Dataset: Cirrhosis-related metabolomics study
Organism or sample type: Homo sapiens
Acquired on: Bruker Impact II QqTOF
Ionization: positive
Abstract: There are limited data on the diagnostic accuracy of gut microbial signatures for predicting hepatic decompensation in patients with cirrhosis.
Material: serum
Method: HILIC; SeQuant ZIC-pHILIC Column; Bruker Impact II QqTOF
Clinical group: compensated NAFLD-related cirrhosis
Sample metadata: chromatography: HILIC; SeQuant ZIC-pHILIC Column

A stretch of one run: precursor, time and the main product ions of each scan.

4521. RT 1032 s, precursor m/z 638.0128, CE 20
[104.993 : 12; 186.994 : 20; 268.997 : 100; 269.999 : 6; 351.000 : 16; 433.005 : 55; 434.007 : 7; 515.008 : 47; 516.010 : 7; 597.008 : 14]

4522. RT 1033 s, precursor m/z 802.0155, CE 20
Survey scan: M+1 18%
[268.998 : 67; 351.000 : 14; 433.005 : 72; 515.010 : 100; 516.012 : 16; 597.012 : 32; 598.019 : 8; 679.016 : 21; 761.017 : 17]

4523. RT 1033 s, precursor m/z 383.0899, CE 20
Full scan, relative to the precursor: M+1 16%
[104.992 : 17; 159.050 : 5; 186.994 : 9; 219.082 : 100; 220.085 : 8; 268.999 : 8]

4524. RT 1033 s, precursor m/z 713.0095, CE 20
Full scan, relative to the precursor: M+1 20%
[186.994 : 18; 254.981 : 14; 268.997 : 100; 351.003 : 15; 383.091 : 17; 418.987 : 18; 433.005 : 71; 500.994 : 23; 515.008 : 69; 597.010 : 17]

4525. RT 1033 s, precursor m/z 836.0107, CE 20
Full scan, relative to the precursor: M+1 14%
[268.997 : 69; 350.999 : 13; 433.004 : 57; 500.993 : 27; 515.006 : 100; 516.011 : 15; 597.012 : 25; 664.998 : 19; 679.015 : 27; 829.008 : 13]

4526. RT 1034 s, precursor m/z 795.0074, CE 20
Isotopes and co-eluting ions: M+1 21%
[268.997 : 70; 351.000 : 14; 418.990 : 14; 433.005 : 85; 500.993 : 25; 515.008 : 100; 516.018 : 15; 582.998 : 16; 597.006 : 28; 679.010 : 15]

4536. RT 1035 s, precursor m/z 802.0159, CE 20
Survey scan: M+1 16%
[268.999 : 67; 350.999 : 10; 433.004 : 82; 434.009 : 9; 515.008 : 100; 516.011 : 17; 597.010 : 37; 598.013 : 7; 679.015 : 30; 761.016 : 21]

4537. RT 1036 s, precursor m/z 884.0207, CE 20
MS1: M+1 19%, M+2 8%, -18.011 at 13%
[268.999 : 37; 351.002 : 12; 433.004 : 56; 515.008 : 100; 516.010 : 15; 597.013 : 35; 679.012 : 34; 761.016 : 21; 843.023 : 27]

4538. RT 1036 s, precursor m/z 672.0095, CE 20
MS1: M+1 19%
[104.993 : 11; 186.995 : 20; 254.982 : 11; 268.998 : 100; 351.002 : 16; 418.988 : 16; 433.004 : 50; 500.994 : 21; 515.009 : 55; 597.008 : 12]

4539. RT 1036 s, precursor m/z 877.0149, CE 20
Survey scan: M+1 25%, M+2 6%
[268.998 : 56; 351.001 : 23; 433.006 : 77; 500.993 : 30; 515.008 : 100; 597.013 : 37; 679.010 : 27; 761.015 : 19; 829.001 : 17; 843.025 : 19]

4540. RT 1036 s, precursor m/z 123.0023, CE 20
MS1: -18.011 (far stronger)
[81.031 : 100]

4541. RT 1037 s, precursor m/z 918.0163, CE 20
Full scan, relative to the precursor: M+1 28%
[268.999 : 47; 433.004 : 63; 500.993 : 26; 515.007 : 100; 516.011 : 18; 597.011 : 33; 679.013 : 41; 761.012 : 23; 829.001 : 22; 843.016 : 22]

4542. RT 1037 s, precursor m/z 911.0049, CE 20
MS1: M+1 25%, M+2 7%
[268.999 : 32; 433.005 : 50; 500.993 : 66; 515.010 : 100; 582.999 : 25; 597.010 : 40; 664.998 : 32; 679.014 : 25; 829.008 : 24; 911.004 : 62]

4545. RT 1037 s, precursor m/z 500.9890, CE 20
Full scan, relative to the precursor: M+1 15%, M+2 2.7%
[104.992 : 64; 172.979 : 12; 186.994 : 85; 254.982 : 42; 268.998 : 100; 270.001 : 8; 351.001 : 8; 418.989 : 32; 433.005 : 15; 500.992 : 6]

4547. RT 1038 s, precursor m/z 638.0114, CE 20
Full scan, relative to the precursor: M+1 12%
[104.992 : 16; 186.995 : 23; 268.997 : 100; 270.000 : 8; 351.001 : 13; 433.004 : 55; 434.009 : 7; 515.007 : 51; 516.012 : 7; 597.010 : 15]

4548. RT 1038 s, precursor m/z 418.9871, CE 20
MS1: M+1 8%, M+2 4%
[90.977 : 9; 104.992 : 100; 105.996 : 3; 172.979 : 10; 186.995 : 48; 187.998 : 3; 254.982 : 29; 255.984 : 2; 268.998 : 37; 270.000 : 2]

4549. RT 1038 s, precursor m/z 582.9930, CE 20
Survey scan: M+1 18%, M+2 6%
[104.992 : 19; 186.995 : 35; 254.982 : 34; 268.998 : 100; 270.002 : 7; 351.002 : 7; 418.988 : 39; 433.005 : 32; 500.993 : 32; 515.007 : 13]

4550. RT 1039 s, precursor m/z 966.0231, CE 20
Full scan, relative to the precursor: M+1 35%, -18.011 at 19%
[268.997 : 30; 433.004 : 39; 515.007 : 100; 516.009 : 13; 597.011 : 45; 679.016 : 41; 761.019 : 40; 843.022 : 36; 925.022 : 21]

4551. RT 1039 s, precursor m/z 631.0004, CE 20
[104.992 : 20; 186.994 : 26; 254.982 : 12; 268.997 : 100; 351.001 : 14; 383.090 : 11; 418.987 : 14; 433.004 : 44; 500.991 : 17; 515.007 : 36]

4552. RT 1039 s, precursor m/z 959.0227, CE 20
[268.998 : 38; 433.006 : 50; 500.990 : 19; 515.007 : 100; 597.008 : 46; 679.011 : 52; 761.015 : 38; 829.006 : 19; 843.012 : 30; 925.008 : 20]

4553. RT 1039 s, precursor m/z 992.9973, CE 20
[268.997 : 34; 433.004 : 54; 500.991 : 46; 515.006 : 100; 597.007 : 40; 664.997 : 65; 679.013 : 57; 829.007 : 54]

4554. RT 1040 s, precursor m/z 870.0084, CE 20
[186.995 : 17; 268.998 : 55; 351.002 : 16; 433.005 : 73; 500.991 : 26; 515.009 : 100; 597.009 : 38; 679.017 : 34; 761.014 : 21; 843.021 : 20]

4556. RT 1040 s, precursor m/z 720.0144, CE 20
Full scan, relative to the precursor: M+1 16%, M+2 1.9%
[104.992 : 11; 186.995 : 12; 268.998 : 82; 351.001 : 11; 433.004 : 72; 434.008 : 9; 515.007 : 100; 516.011 : 13; 597.012 : 34; 679.015 : 23]

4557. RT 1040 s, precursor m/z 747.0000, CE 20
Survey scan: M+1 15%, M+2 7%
[268.998 : 100; 351.000 : 20; 418.989 : 43; 433.003 : 78; 500.991 : 45; 515.008 : 59; 582.995 : 46; 597.008 : 30; 665.002 : 19; 747.002 : 29]

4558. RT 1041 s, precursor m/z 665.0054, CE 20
[186.995 : 13; 254.982 : 25; 268.998 : 100; 270.001 : 10; 351.002 : 15; 418.990 : 25; 433.004 : 44; 500.993 : 65; 515.007 : 50; 665.002 : 22]

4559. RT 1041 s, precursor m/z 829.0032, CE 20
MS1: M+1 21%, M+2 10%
[268.997 : 36; 351.002 : 16; 418.988 : 24; 433.002 : 70; 500.991 : 65; 515.008 : 100; 597.011 : 19; 665.000 : 37; 679.020 : 23; 829.000 : 54]

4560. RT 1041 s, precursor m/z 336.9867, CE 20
[90.976 : 14; 104.992 : 100; 172.979 : 10; 186.995 : 31; 254.982 : 15; 268.997 : 13]

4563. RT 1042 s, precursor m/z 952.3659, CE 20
[268.999 : 40; 433.006 : 52; 515.009 : 100; 597.013 : 27; 679.013 : 31; 761.024 : 18; 843.018 : 19; 925.031 : 16]

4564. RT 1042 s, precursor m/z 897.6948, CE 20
[268.998 : 38; 433.005 : 42; 515.009 : 100; 516.013 : 15; 597.011 : 32; 679.014 : 35; 761.011 : 27; 843.025 : 22]

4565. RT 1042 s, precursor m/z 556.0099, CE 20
[104.992 : 36; 186.995 : 47; 268.998 : 100; 270.002 : 7; 351.001 : 8; 433.005 : 40; 434.007 : 4; 515.008 : 30; 516.012 : 4]

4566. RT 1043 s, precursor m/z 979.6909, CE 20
[268.998 : 36; 433.004 : 50; 515.010 : 100; 597.008 : 37; 679.013 : 37; 761.014 : 30; 843.021 : 29]

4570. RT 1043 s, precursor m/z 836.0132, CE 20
[268.998 : 65; 351.003 : 16; 433.005 : 71; 500.992 : 27; 515.007 : 100; 516.011 : 16; 597.012 : 33; 665.000 : 17; 679.013 : 28; 761.017 : 17]

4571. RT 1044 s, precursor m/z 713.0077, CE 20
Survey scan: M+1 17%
[186.995 : 14; 268.997 : 100; 351.002 : 17; 418.989 : 16; 433.005 : 73; 500.993 : 24; 515.007 : 64; 582.993 : 13; 597.010 : 22; 679.018 : 11]

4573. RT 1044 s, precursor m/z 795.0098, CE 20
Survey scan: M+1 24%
[268.998 : 73; 351.001 : 15; 418.990 : 14; 433.005 : 73; 500.992 : 30; 515.008 : 100; 582.993 : 15; 597.009 : 31; 665.003 : 15; 679.016 : 25]

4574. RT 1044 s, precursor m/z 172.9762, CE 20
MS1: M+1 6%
[70.065 : 100; 90.977 : 63; 104.993 : 78; 116.070 : 29; 130.098 : 16]

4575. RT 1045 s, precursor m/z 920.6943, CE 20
[268.998 : 22; 433.004 : 43; 434.011 : 6; 500.993 : 6; 515.007 : 100; 516.011 : 9; 597.010 : 46; 679.012 : 34; 761.018 : 28; 843.020 : 25]

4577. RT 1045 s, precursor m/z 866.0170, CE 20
[186.995 : 15; 268.997 : 68; 351.001 : 14; 433.005 : 73; 500.989 : 20; 515.006 : 100; 597.013 : 42; 679.018 : 32; 761.014 : 16; 843.017 : 20]

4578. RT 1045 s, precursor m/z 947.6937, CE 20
[268.997 : 43; 433.006 : 57; 500.992 : 16; 515.009 : 100; 516.012 : 15; 597.010 : 39; 679.014 : 27; 761.014 : 22; 843.018 : 27]

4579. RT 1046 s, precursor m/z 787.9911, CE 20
[186.994 : 13; 268.998 : 100; 351.003 : 14; 433.004 : 82; 500.992 : 17; 515.006 : 81; 516.008 : 15; 597.010 : 27; 679.012 : 26; 761.014 : 16]

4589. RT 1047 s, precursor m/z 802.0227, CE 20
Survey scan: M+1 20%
[268.998 : 54; 351.001 : 13; 433.004 : 71; 434.007 : 10; 515.007 : 100; 516.009 : 15; 597.010 : 35; 598.016 : 7; 679.014 : 24; 761.016 : 17]

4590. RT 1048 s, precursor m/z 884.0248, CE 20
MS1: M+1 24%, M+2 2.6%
[268.998 : 32; 351.002 : 9; 433.005 : 60; 515.008 : 100; 516.011 : 12; 597.011 : 34; 679.014 : 31; 680.017 : 7; 761.019 : 26; 843.019 : 25]

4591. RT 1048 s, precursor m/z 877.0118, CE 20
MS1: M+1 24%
[268.998 : 48; 433.004 : 71; 500.991 : 34; 515.008 : 100; 516.010 : 19; 597.009 : 47; 664.998 : 19; 679.014 : 38; 746.999 : 20; 761.017 : 22]

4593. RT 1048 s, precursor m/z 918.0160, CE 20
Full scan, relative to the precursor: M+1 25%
[268.997 : 30; 433.004 : 63; 500.992 : 15; 515.007 : 100; 597.011 : 50; 665.001 : 14; 679.014 : 35; 761.019 : 16; 828.999 : 17; 843.016 : 27]

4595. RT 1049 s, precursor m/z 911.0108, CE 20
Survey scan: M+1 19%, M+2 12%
[268.998 : 28; 433.005 : 40; 500.993 : 44; 515.006 : 100; 582.995 : 28; 597.015 : 40; 664.997 : 29; 679.015 : 24; 746.998 : 31; 911.006 : 70]

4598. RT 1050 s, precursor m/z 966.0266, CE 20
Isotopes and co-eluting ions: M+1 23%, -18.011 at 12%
[268.998 : 29; 433.005 : 61; 515.008 : 100; 516.010 : 16; 597.011 : 43; 679.011 : 54; 761.019 : 39; 843.015 : 41; 844.018 : 14; 925.024 : 31]

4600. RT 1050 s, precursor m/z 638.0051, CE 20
[104.992 : 18; 186.995 : 28; 268.998 : 100; 270.001 : 9; 351.001 : 13; 433.004 : 58; 434.007 : 7; 515.008 : 55; 516.011 : 8; 597.011 : 17]

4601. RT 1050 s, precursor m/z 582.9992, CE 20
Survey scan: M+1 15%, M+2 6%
[104.993 : 17; 172.980 : 4; 186.994 : 33; 254.982 : 36; 268.998 : 100; 270.001 : 6; 418.988 : 27; 433.004 : 29; 500.991 : 29; 515.009 : 12]

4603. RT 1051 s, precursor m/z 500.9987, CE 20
[104.992 : 70; 172.979 : 10; 186.995 : 79; 254.982 : 40; 268.998 : 100; 270.001 : 8; 336.987 : 7; 351.003 : 13; 418.987 : 29; 433.005 : 21]

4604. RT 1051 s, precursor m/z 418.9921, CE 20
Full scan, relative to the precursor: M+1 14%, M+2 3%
[90.977 : 7; 104.992 : 100; 105.997 : 2; 172.980 : 11; 186.995 : 47; 187.999 : 2; 254.982 : 29; 268.997 : 40; 270.000 : 3]

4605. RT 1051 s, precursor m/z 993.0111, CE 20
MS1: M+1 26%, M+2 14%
[268.998 : 30; 433.006 : 36; 500.992 : 56; 515.010 : 96; 597.016 : 34; 664.996 : 51; 679.014 : 59; 747.003 : 32; 828.998 : 56; 993.019 : 100]

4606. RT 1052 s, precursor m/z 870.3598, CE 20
[268.997 : 51; 351.000 : 12; 433.004 : 75; 515.007 : 100; 516.015 : 14; 597.009 : 32; 679.015 : 32; 761.015 : 22; 843.017 : 16]

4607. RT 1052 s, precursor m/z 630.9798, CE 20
[104.993 : 16; 186.994 : 24; 254.982 : 11; 268.998 : 100; 351.001 : 10; 418.988 : 12; 433.004 : 46; 500.990 : 15; 515.007 : 36; 597.010 : 9]

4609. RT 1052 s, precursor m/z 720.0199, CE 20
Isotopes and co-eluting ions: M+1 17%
[104.992 : 9; 186.995 : 20; 268.998 : 93; 351.000 : 15; 433.004 : 95; 434.008 : 10; 515.008 : 100; 516.011 : 13; 597.011 : 30; 679.013 : 20]

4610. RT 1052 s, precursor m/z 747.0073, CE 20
[268.997 : 100; 351.001 : 20; 418.989 : 47; 433.005 : 79; 500.991 : 42; 515.007 : 52; 582.996 : 49; 597.012 : 28; 664.999 : 19; 746.999 : 27]

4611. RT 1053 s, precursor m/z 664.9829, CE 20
[186.995 : 10; 254.982 : 21; 268.998 : 100; 351.001 : 16; 418.990 : 26; 433.006 : 35; 500.991 : 54; 515.009 : 42; 516.011 : 7; 582.995 : 11]

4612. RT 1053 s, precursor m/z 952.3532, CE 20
[268.997 : 57; 433.005 : 80; 515.008 : 100; 516.013 : 17; 597.010 : 40; 679.017 : 50; 761.023 : 23; 843.017 : 30; 925.014 : 17]

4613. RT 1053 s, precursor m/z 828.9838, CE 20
[268.997 : 44; 418.991 : 27; 433.003 : 70; 500.991 : 78; 515.007 : 100; 582.995 : 19; 597.013 : 14; 664.996 : 40; 679.011 : 18; 747.004 : 14]

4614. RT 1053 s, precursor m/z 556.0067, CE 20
[104.992 : 39; 186.994 : 49; 187.998 : 3; 268.998 : 100; 270.001 : 7; 351.000 : 8; 433.004 : 40; 434.007 : 4; 515.008 : 32; 516.011 : 4]

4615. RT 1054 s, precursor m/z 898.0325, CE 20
[268.997 : 49; 433.005 : 57; 515.008 : 100; 516.012 : 12; 597.015 : 36; 679.014 : 33; 761.017 : 24; 843.024 : 26]

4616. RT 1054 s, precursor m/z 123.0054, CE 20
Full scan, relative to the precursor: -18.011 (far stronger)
[81.031 : 100]
